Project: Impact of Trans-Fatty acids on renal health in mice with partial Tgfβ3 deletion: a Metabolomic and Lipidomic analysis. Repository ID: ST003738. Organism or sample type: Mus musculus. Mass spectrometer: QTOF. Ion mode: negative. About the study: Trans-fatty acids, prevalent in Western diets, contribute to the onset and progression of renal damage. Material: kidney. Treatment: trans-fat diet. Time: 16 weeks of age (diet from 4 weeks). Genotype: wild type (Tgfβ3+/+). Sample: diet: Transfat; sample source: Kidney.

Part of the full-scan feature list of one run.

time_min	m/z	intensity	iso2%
18.30	906.635	4.4e4	21
18.30	678.604	9.7e3	12
18.32	309.963	6.7e3	-
18.44	755.492	5.9e3	47
18.44	656.575	4.8e3	42
18.45	666.605	5.8e4	9
18.45	765.521	1.3e4	19
18.47	683.594	4.6e3	-
18.59	458.002	5.0e3	-
18.62	925.662	1.2e4	-
18.65	857.677	1.3e5	-
18.67	856.686	1.3e4	-
18.74	890.639	1.4e4	22
19.00	682.591	8.1e3	42
19.02	692.621	1.1e5	10
19.02	791.537	2.0e4	14
19.02	845.675	2.0e4	17
19.02	781.508	1.1e4	48
19.02	709.609	8.7e3	14
19.10	712.645	5.4e3	14
19.15	680.620	1.3e4	-
19.27	383.982	1.8e4	-
19.39	373.954	6.2e3	-
19.44	384.983	5.0e3	-
19.72	928.681	5.3e3	-
19.75	859.692	8.8e4	14
19.80	793.552	1.6e4	16
19.80	711.625	6.4e3	16
19.82	694.636	9.0e4	10
19.82	927.677	9.9e3	-
19.82	783.523	8.2e3	46
19.82	684.606	5.9e3	41
20.55	235.927	6.1e3	-
21.25	235.942	5.0e3	-
21.29	100.934	2.5e4	-
22.52	194.989	4.7e3	-
22.54	101.950	1.1e4	-
22.75	430.973	6.2e4	-
22.77	380.977	7.4e4	-
22.77	330.980	6.4e4	-
22.77	392.976	5.0e3	-
22.79	544.966	9.3e3	-
22.79	494.969	6.8e3	-
22.79	342.980	5.8e3	-
22.80	280.983	4.6e4	-
22.80	480.970	4.3e4	-
22.82	594.963	1.3e4	-
23.17	156.996	1.2e4	-
23.20	101.950	1.0e4	-
24.40	101.950	9.2e3	-
25.24	794.949	1.7e4	-
25.39	180.974	5.7e3	-
25.99	304.913	6.4e3	-
26.15	307.856	5.2e3	-
26.17	119.036	6.3e3	-
26.40	192.992	5.6e3	-
26.72	92.921	4.3e3	-
26.77	249.978	5.0e3	-
26.82	127.870	9.2e3	-
26.94	125.873	1.4e4	-
26.97	91.913	8.3e3	-
27.85	126.881	4.4e3	-
29.79	145.933	1.7e4	-
30.09	373.953	5.4e3	-
30.34	352.855	5.1e3	-
30.52	338.874	4.4e3	-
30.62	383.982	1.1e4	-
31.35	180.974	9.2e3	-
31.44	136.984	6.3e3	-
31.79	235.927	1.2e4	-
32.15	248.961	7.2e3	-
32.20	316.948	5.6e3	-
32.37	966.001	9.6e4	-
32.42	967.002	1.8e4	-
32.45	328.903	4.4e3	-
32.49	192.929	5.9e3	-
32.49	396.891	5.1e3	-
32.50	102.934	2.3e4	-
32.52	104.929	9.3e3	-
32.64	394.892	5.0e3	-
32.64	326.903	4.6e3	-
32.65	189.932	8.8e3	-
32.67	213.056	1.9e4	-
32.67	93.035	9.0e3	-
32.69	121.029	2.1e4	-
32.69	317.082	5.7e3	-
32.70	289.087	2.0e4	-
32.70	92.027	8.0e3	-
32.70	197.061	7.3e3	-
32.70	215.052	6.9e3	-
32.70	342.980	5.2e3	-
32.72	101.950	1.3e4	-
32.72	320.886	1.2e4	-
32.72	319.889	7.3e3	-
32.73	174.956	8.3e4	-
32.73	130.966	4.5e4	-
32.73	304.913	2.5e4	8
32.73	288.936	8.8e3	20
32.73	242.943	7.2e3	-
32.73	409.108	6.5e3	-
